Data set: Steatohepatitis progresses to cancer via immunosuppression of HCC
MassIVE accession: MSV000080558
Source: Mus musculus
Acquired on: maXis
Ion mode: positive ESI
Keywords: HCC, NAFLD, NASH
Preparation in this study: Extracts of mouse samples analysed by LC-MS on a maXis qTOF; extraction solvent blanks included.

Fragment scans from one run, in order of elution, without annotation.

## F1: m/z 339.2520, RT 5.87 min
strong (>30%): 339.253
medium (5-30%): 85.030 194.126 243.127 306.182 307.181 319.665 337.250 337.289
weak (<5%): 110.074 133.102 139.108 145.068 163.146 198.145 237.187 240.073 253.161 273.115 278.255 283.189 287.126 303.023 306.672 314.167 325.670 334.193 337.199

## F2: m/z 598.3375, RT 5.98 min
strong (>30%): 162.056 190.051 208.060
medium (5-30%): 146.062 163.060 209.060 355.265 575.297 596.283 598.331
weak (<5%): 124.042 144.043 184.075 191.054 221.191 309.263 373.270 391.228 439.340 457.250 516.321 529.282 547.301 566.307 578.306 581.344 595.343 595.387

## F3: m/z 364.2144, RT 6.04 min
strong (>30%): 158.997 352.708 353.208
medium (5-30%): 133.100 140.107 159.113 177.007 203.057 204.025 220.084 247.092 287.240 305.165 317.219 320.252 324.188 333.169 340.684 341.189 341.694 343.197 343.698 344.203 349.326 351.691 362.254 362.307 362.691

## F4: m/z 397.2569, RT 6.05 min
strong (>30%): 397.255
medium (5-30%): 143.085 144.092 159.117 219.072 240.802 381.216 395.295 395.353
weak (<5%): 79.044 93.069 95.087 106.049 113.096 123.083 128.064 181.103 231.177 269.169 270.106 293.324 306.286 317.252 349.292 371.207 375.241 382.722 395.200

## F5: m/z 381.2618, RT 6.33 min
strong (>30%): 381.262
medium (5-30%): 379.233 379.307
weak (<5%): 76.022 82.070 85.030 96.087 145.103 147.057 160.085 161.093 165.066 175.125 203.154 209.125 219.097 225.097 229.198 230.193 253.194 263.190 278.237 284.177 330.288 363.291 364.100 365.284 371.731

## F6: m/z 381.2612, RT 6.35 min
strong (>30%): 381.260
medium (5-30%): 223.067 330.306 357.711 362.295 379.191 379.244 379.325 379.736
weak (<5%): 118.866 128.110 133.100 163.151 175.140 188.037 197.077 209.046 214.092 229.054 229.168 234.095 242.075 280.137 298.164 300.142 327.156 354.840 372.698

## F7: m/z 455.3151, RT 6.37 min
strong (>30%): 95.086 109.103 121.098 145.101 147.116 149.098 159.121 161.134 171.117 175.153 177.166 187.152 189.166 191.181 193.161 201.165 205.123 213.163 217.155 331.268 427.327 437.309 439.329 455.320
medium (5-30%): 149.131 409.308 421.322 453.291

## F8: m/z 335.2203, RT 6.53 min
strong (>30%): 335.220
medium (5-30%): 122.108 151.080 195.135 225.057 228.173 282.148 291.195 299.161 306.183 321.135 333.197
weak (<5%): 100.111 111.080 131.086 174.040 182.050 193.139 198.095 225.138 229.155 273.155 288.158 294.680 296.157 298.212 312.670 319.232

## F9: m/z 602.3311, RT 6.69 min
strong (>30%): 188.093 299.260 518.290 599.393 602.329
medium (5-30%): 122.060 138.060 147.115 189.168 204.093 214.056 231.187 270.283 288.292 300.265 303.248 427.316 501.284 519.291 520.283 566.310 566.336 567.323 584.317 599.253 599.329 600.333 600.399

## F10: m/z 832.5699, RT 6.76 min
strong (>30%): 299.259 440.277
medium (5-30%): 300.262 437.195 441.282
weak (<5%): 301.271 437.142 438.198 442.280

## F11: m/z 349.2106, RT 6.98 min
strong (>30%): 177.007 317.182 326.195 328.697 337.704 338.203
medium (5-30%): 79.060 98.977 147.117 157.019 158.997 159.120 177.159 189.009 189.165 224.181 273.183 308.008 308.686 326.658 326.693 328.884 328.929 328.967 332.229 333.247 338.706 347.207

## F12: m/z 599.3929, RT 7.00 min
strong (>30%): 337.274 599.393
medium (5-30%): 338.280 561.290 579.294 597.306 597.379
weak (<5%): 98.982 133.102 137.097 138.057 144.067 155.012 173.020 175.143 192.068 201.162 261.039 335.072 339.276 409.352 564.284 578.433 580.291 595.424 596.379 596.458 597.455

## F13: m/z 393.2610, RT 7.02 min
strong (>30%): 391.244 393.264
weak (<5%): 106.067 149.136 156.075 161.098 213.974 241.121 329.191 375.293 377.315 391.331

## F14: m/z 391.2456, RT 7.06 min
strong (>30%): 391.245
weak (<5%): 84.084 105.071 143.070 145.098 147.089 149.021 150.033 151.118 157.101 189.129 199.160 201.159 212.083 214.112 292.128 302.158 357.416 358.159 367.176 371.230 372.338 376.296 380.687 389.140 389.227 389.250 389.322

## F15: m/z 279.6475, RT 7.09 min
strong (>30%): 184.073 240.102
medium (5-30%): 86.096 104.108 124.999 136.933 147.116 150.127 152.116 154.942 155.102 157.024 159.120 162.142 172.955 181.031 196.146 199.939 212.984 224.121 232.168 237.295 240.043 247.151 248.729 254.986 258.127 270.751

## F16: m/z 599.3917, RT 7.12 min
strong (>30%): 599.391
medium (5-30%): 596.384 596.888
weak (<5%): 121.101 138.069 139.110 155.012 170.040 173.131 189.012 189.165 219.021 284.294 337.271 338.286 383.207 384.211 519.334 521.857 530.360 530.859 531.363 543.339 561.345 597.299 597.385 597.889

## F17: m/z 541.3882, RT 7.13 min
strong (>30%): 184.074
medium (5-30%): 125.001 409.346 483.249 541.388
weak (<5%): 86.096 133.101 135.116 146.984 159.119 185.074 201.163 215.182 523.370 539.343 539.417

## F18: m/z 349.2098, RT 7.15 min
strong (>30%): 158.998 177.008 328.697 337.700 338.202
medium (5-30%): 98.974 121.102 126.022 133.103 160.122 161.135 175.148 189.160 201.162 203.180 215.176 245.194 256.222 299.239 308.183 308.684 317.190 318.194 326.203 326.701 329.198 338.706 339.232

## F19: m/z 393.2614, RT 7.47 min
strong (>30%): 393.262
medium (5-30%): 293.293 391.250
weak (<5%): 81.070 113.141 117.095 126.057 146.049 149.026 167.149 184.077 189.173 207.072 211.149 231.128 241.131 265.152 275.194 277.133 280.234 326.099 331.718 348.298 349.739 366.253 372.000 374.237 391.325

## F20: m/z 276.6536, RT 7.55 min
strong (>30%): 81.070 95.083 149.012 167.046 184.072 187.160 209.146 244.139 253.144 268.160
medium (5-30%): 97.103 101.062 105.068 107.090 109.100 119.083 137.134 161.088 174.088 177.128 190.938 198.077 229.136 240.137 253.205 267.159 269.980 275.148

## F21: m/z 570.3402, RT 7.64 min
strong (>30%): 122.059 158.081 516.307 570.343
medium (5-30%): 95.052 104.109 140.073 176.094 177.093 184.074 220.036 231.178 271.090 276.066 313.278 362.293 438.273 438.306 509.267 517.317 534.316 547.354 567.259 567.333 567.369 568.262 568.327 568.382

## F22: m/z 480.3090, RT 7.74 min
strong (>30%): 104.107 184.075 339.290 480.313
medium (5-30%): 86.096 125.001 166.063 181.029 216.062 240.099 308.296 309.296 313.276 340.294 419.256 462.300
weak (<5%): 95.086 105.111 155.011 163.149 198.054 241.096 341.294 425.328 432.280 443.357 463.297 477.267

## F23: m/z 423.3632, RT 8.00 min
strong (>30%): 149.133 187.149 189.163 421.227 423.359
medium (5-30%): 85.030 95.085 97.102 117.071 121.101 133.103 135.119 145.103 147.116 161.134 171.118 191.190 201.162 203.177 217.196 259.172 269.226 322.302 361.782 364.177 365.273 421.342 421.385

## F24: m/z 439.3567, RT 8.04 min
strong (>30%): 119.089 133.102 147.118 149.134 437.362 439.355
medium (5-30%): 121.094 135.086 135.119 144.096 145.102 159.118 161.134 173.142 183.042 187.148 191.176 203.182 205.160 221.197 243.209 245.191 247.170 266.268 275.232 367.288 421.316 423.359

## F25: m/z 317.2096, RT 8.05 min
strong (>30%): 317.210
medium (5-30%): 81.072 118.919 149.134 199.151 236.125 244.042 254.122 263.130 275.133 297.155 305.157
weak (<5%): 119.079 209.131 210.106 213.192 232.149 233.080 240.100 246.997 277.173 279.184 280.130 303.690 306.166 311.154 315.236

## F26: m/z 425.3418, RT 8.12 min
strong (>30%): 121.100 161.133 187.148 201.164 205.159 221.191 233.190 407.334 425.346
medium (5-30%): 109.102 119.086 133.101 145.100 147.116 149.136 159.117 173.134 177.124 189.165 203.182 206.161 215.184 231.177 313.252 405.359 409.350 423.277 423.361

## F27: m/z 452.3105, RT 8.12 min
strong (>30%): 280.301 452.313
medium (5-30%): 119.087 120.011 123.116 129.058 137.135 155.011 162.022 177.165 180.033 201.164 206.208 281.309 298.312 322.308 378.274 397.307 409.273 434.306 449.303 449.367 450.288 450.353
weak (<5%): 100.079 122.975 175.150 416.242

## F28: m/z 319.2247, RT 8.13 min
strong (>30%): 317.208 319.222
medium (5-30%): 79.056 140.994 148.065 151.064 175.037 180.028 183.109 185.134 210.969 217.162 224.086 242.994 254.080 257.144 279.145 293.934 301.217 306.167 306.193 306.691 317.170
weak (<5%): 145.099 154.996 174.093 194.957 242.123

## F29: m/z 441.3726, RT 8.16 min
strong (>30%): 423.361 441.369
medium (5-30%): 95.086 97.066 109.101 119.087 121.101 133.102 135.117 175.121 175.148 177.166 185.134 189.166 193.159 203.180 207.178 217.194 219.175 229.197 247.211 285.219 423.326 424.371 425.337 425.360 439.342 439.365

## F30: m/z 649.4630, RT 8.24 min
strong (>30%): 649.464
medium (5-30%): 337.237 471.350
weak (<5%): 95.051 109.031 155.015 184.071 242.122 291.010 329.183 330.221 335.212 355.147 355.283 361.309 423.289 452.223 465.230 472.347 476.247 536.345 593.385 631.302 632.317 646.419 647.285 647.397 647.465
